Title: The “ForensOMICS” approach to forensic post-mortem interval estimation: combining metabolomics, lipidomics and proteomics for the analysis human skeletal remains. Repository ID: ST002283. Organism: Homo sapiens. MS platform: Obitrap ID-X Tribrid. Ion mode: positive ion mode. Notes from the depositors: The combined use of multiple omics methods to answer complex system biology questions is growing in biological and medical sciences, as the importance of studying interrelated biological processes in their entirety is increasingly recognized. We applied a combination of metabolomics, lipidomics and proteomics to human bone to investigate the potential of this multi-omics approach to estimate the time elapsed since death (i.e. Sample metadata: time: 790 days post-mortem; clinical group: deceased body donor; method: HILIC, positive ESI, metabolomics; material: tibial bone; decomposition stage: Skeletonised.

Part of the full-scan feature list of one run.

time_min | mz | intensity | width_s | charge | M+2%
9.16 | 364.1954 | 1.0e5 | 3 | - | -
9.16 | 361.1538 | 1.0e5 | 4 | - | -
9.16 | 586.2606 | 1.0e5 | 3 | - | -
9.16 | 435.2325 | 1.0e5 | 3 | - | -
9.16 | 791.5581 | 9.5e4 | 2 | 2 | -
9.16 | 748.0342 | 9.4e4 | 7 | - | -
9.16 | 398.2396 | 9.0e4 | 7 | - | -
9.16 | 591.3125 | 8.9e4 | 3 | - | -
9.16 | 461.2116 | 8.8e4 | 3 | - | -
9.16 | 422.2032 | 8.6e4 | 3 | - | -
9.16 | 420.2217 | 8.5e4 | 4 | - | -
9.16 | 342.2130 | 8.5e4 | 4 | - | -
9.16 | 601.4384 | 8.5e4 | 4 | - | -
9.16 | 689.4902 | 8.3e4 | 5 | - | -
9.16 | 582.3321 | 7.6e4 | 3 | - | -
9.16 | 200.1390 | 7.2e4 | 4 | - | -
9.16 | 711.5037 | 7.1e4 | 11 | - | -
9.16 | 536.2796 | 7.1e4 | 5 | - | -
9.16 | 579.4253 | 6.9e4 | 5 | - | -
9.16 | 623.9531 | 6.9e4 | 5 | - | -
9.16 | 573.2982 | 6.9e4 | 2 | - | -
9.16 | 619.3169 | 6.7e4 | 3 | - | -
9.16 | 455.2609 | 6.5e4 | 6 | - | -
9.16 | 751.4185 | 6.5e4 | 5 | - | -
9.16 | 588.3105 | 6.4e4 | 6 | - | -
9.17 | 182.0896 | 1.6e5 | 5 | - | -
9.17 | 336.1546 | 8.5e4 | 5 | - | -
9.17 | 358.2080 | 7.2e4 | 5 | - | -
9.17 | 126.0546 | 2.5e5 | 4 | - | -
9.17 | 173.4588 | 1.2e5 | 5 | - | -
9.21 | 130.1587 | 2.9e5 | 4 | - | -
9.21 | 398.2875 | 2.1e5 | 4 | 1 | -
9.21 | 504.2534 | 1.9e5 | 2 | - | -
9.21 | 520.2844 | 1.9e5 | 2 | 1 | -
9.21 | 335.1689 | 1.7e5 | 5 | 1 | -
9.21 | 422.1645 | 1.6e5 | 3 | - | -
9.21 | 712.3970 | 1.6e5 | 2 | - | -
9.21 | 130.0860 | 1.6e5 | 4 | - | -
9.21 | 593.4409 | 1.4e5 | 2 | - | -
9.21 | 724.3975 | 1.3e5 | 2 | 1 | -
